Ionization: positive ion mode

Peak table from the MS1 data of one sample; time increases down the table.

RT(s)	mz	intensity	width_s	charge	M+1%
988	147.940	1.3e1	4	-	-
989	620.626	2.8e1	3	-	-
989	539.545	1.7e1	5	-	-
989	577.558	1.7e1	5	-	-
989	141.959	1.2e1	6	-	-
989	105.955	1.1e1	7	-	-
989	407.340	1.0e1	4	-	-
989	631.590	2.4e1	6	-	-
990	718.711	1.7e1	4	-	-
990	567.582	1.6e1	4	-	-
990	637.640	2.2e1	4	-	-
990	561.517	1.6e1	7	-	-
990	521.498	1.3e1	4	-	-
990	716.719	1.2e1	5	-	-
990	612.638	1.2e1	3	-	-
990	223.986	1.0e1	5	-	-
990	157.089	1.0e1	4	-	-
991	103.959	3.0e1	21	-	-
991	536.520	2.5e1	6	-	-
991	706.680	2.2e1	4	-	-
991	661.492	1.7e1	3	-	-
991	728.718	8.1e0	4	-	-
991	582.590	3.4e1	5	-	-
991	636.638	2.6e1	5	-	-
991	559.514	2.5e1	5	-	-
991	574.521	2.1e1	3	-	-
991	567.568	2.0e1	4	-	-
991	512.517	1.8e1	7	-	-
991	523.505	1.5e1	4	-	-
991	497.485	1.2e1	5	-	-
991	129.991	9.6e0	6	-	-
992	634.628	4.0e1	4	-	-
992	406.338	2.0e1	5	-	-
992	539.537	2.0e1	10	-	-
992	535.499	1.4e1	5	-	-
992	525.518	1.3e1	4	-	-
992	102.128	3.2e1	7	-	-
992	548.520	1.9e1	3	-	-
992	136.024	1.5e1	7	-	-
992	443.334	9.5e0	4	-	-
993	632.619	3.2e1	2	-	-
993	593.583	2.7e1	8	-	-
993	537.517	2.2e1	5	-	-
993	630.608	2.2e1	4	-	-
993	572.514	1.5e1	7	-	-
993	634.621	3.6e1	8	-	-
993	650.663	3.2e1	4	-	-
993	718.692	1.9e1	2	-	-
993	149.940	8.1e0	6	-	-
994	624.643	3.0e1	5	-	-
994	563.531	2.5e1	9	-	-
994	661.611	2.1e1	5	-	-
994	250.183	1.6e1	8	-	-
994	604.580	3.6e1	6	-	-
994	646.633	3.1e1	5	-	-
994	595.598	2.2e1	3	-	-
994	570.484	2.0e1	5	-	-
994	572.496	1.5e1	4	-	-
994	613.650	7.1e0	5	-	-
995	146.983	4.4e1	11	-	-
995	648.646	4.2e1	20	-	-
995	606.604	3.8e1	5	-	-
995	580.575	3.4e1	6	-	-
995	607.605	3.1e1	5	-	-
995	647.627	2.5e1	6	-	-
995	111.517	9.4e0	7	-	-
995	591.568	2.0e1	5	-	-
995	615.556	1.8e1	5	-	-
995	556.577	1.2e1	3	-	-
995	463.405	7.1e0	3	-	-
996	215.129	1.4e1	5	-	-
996	129.986	1.1e1	5	-	-
996	758.245	7.1e0	6	-	-
996	715.203	7.1e0	4	-	-
996	273.171	3.2e1	7	-	-
996	678.681	2.7e1	10	-	-
996	524.520	2.2e1	7	-	-
996	643.587	1.9e1	4	-	-
996	170.100	1.4e1	4	-	-
997	660.648	2.4e1	5	-	-
997	644.614	2.3e1	4	-	-
997	655.607	1.6e1	2	-	-
997	571.497	1.3e1	5	-	-
997	141.961	8.1e0	4	-	-
997	594.607	3.7e1	5	-	-
997	590.559	3.2e1	5	-	-
997	538.546	3.1e1	4	-	-
997	444.347	9.1e0	5	-	-
997	795.720	8.1e0	6	-	-
998	592.592	3.4e1	6	-	-
998	646.644	2.6e1	4	-	-
998	609.618	2.2e1	6	-	-
998	546.522	1.8e1	4	-	-
998	689.653	1.1e1	3	-	-
998	415.282	4.5e1	4	-	-
998	602.562	2.7e1	5	-	-
998	565.555	1.9e1	5	-	-
998	510.505	1.6e1	4	-	-
998	627.560	1.3e1	3	-	-
999	437.346	2.0e1	4	-	-
1000	553.540	2.2e1	6	-	-
1000	664.665	2.0e1	2	-	-
1000	522.504	1.8e1	8	-	-
1000	686.659	1.6e1	5	-	-
1000	825.697	9.1e0	4	-	-
1000	783.568	2.9e1	6	-	-
1000	105.956	1.2e1	8	-	-
1000	140.996	7.1e0	4	-	-
1001	102.131	3.9e1	10	-	-
1001	635.635	2.8e1	3	-	-
1001	634.628	3.4e1	5	-	-
1001	662.656	2.7e1	6	-	-
1001	616.573	1.9e1	4	-	-
1001	571.491	1.4e1	5	-	-
1002	622.627	4.4e1	9	-	-
1002	621.627	2.8e1	8	-	-
1002	644.614	2.5e1	3	-	-
1002	677.668	1.2e1	4	-	-
1002	273.173	3.1e1	5	-	-
1002	182.196	2.8e1	7	-	-
1002	603.551	2.2e1	5	-	-
1002	112.092	1.5e1	5	-	-
1002	498.502	1.4e1	4	-	-
1003	554.573	3.1e1	3	-	-
1003	506.487	1.2e1	4	-	-
1003	709.687	1.0e1	4	-	-
1003	605.566	2.2e1	5	-	-
1004	607.599	2.5e1	8	-	-
1004	690.672	2.2e1	4	-	-
1004	659.622	2.0e1	5	-	-
1004	568.574	2.8e1	4	-	-
1004	666.693	1.9e1	3	-	-
1005	604.590	3.6e1	4	-	-
1005	146.983	3.3e1	6	-	-
1005	688.669	2.5e1	3	-	-
1005	522.496	2.2e1	5	-	-
1005	551.529	2.0e1	11	-	-
1005	482.452	1.4e1	5	-	-
1005	746.749	1.0e1	4	-	-
1005	552.547	3.1e1	6	-	-
1005	149.030	3.0e1	8	-	-
1005	660.658	2.4e1	5	-	-
1005	496.480	1.6e1	7	-	-
1005	112.017	1.4e1	4	-	-
1005	129.990	1.2e1	3	-	-
1006	536.514	2.1e1	7	-	-
1006	535.518	1.7e1	3	-	-
1006	139.990	1.0e1	7	-	-
1006	800.695	7.4e0	5	-	-
1006	576.540	3.3e1	2	-	-
1006	652.665	2.2e1	5	-	-
1006	526.534	2.2e1	8	-	-
1006	549.506	2.1e1	5	-	-
1006	521.468	1.2e1	9	-	-
1007	102.130	5.1e1	7	-	-
1007	510.513	1.5e1	7	-	-
1007	385.304	8.9e0	4	-	-
1007	124.096	8.1e0	5	-	-
1007	185.116	7.2e0	3	-	-
1007	536.173	5.1e1	7	-	-
1007	146.986	3.5e1	4	-	-
1007	537.170	3.4e1	5	-	-
1007	660.629	2.9e1	3	-	-
1007	541.474	1.4e1	4	-	-
1007	513.542	1.1e1	5	-	-
1008	524.522	2.6e1	5	-	-
1008	732.731	1.6e1	5	-	-
1008	550.193	1.3e1	5	-	-
1008	610.627	3.4e1	4	-	-
1008	182.193	2.7e1	5	-	-
1008	585.518	1.3e1	5	-	-
1008	112.022	1.1e1	4	-	-
1008	105.961	9.1e0	2	-	-
1008	729.678	7.1e0	7	-	-
1009	620.622	4.4e1	3	-	-
1009	146.983	3.2e1	6	-	-
1009	273.167	3.0e1	9	-	-
1009	604.573	3.0e1	9	-	-
1009	590.562	3.2e1	9	-	-
1009	799.672	1.8e1	5	-	-
1009	656.614	1.8e1	3	-	-
1009	571.482	1.5e1	8	-	-
1010	592.583	3.9e1	8	-	-
1010	594.600	3.8e1	10	-	-
1010	638.651	3.4e1	4	-	-
1010	250.183	1.8e1	5	-	-
1010	648.628	3.3e1	4	-	-
1010	129.987	1.3e1	5	-	-
1011	606.599	3.9e1	18	-	-
1011	581.593	2.2e1	5	-	-
1011	603.573	2.1e1	4	-	-
1011	574.532	2.0e1	7	-	-
1011	748.751	1.1e1	6	-	-
1011	580.578	4.1e1	5	-	-
1011	568.585	3.0e1	11	-	-
1012	608.611	3.8e1	5	-	-
1012	566.571	3.6e1	14	-	-
1012	578.568	3.4e1	6	-	-
1012	646.633	2.8e1	11	-	-
1012	728.692	1.1e1	4	-	-
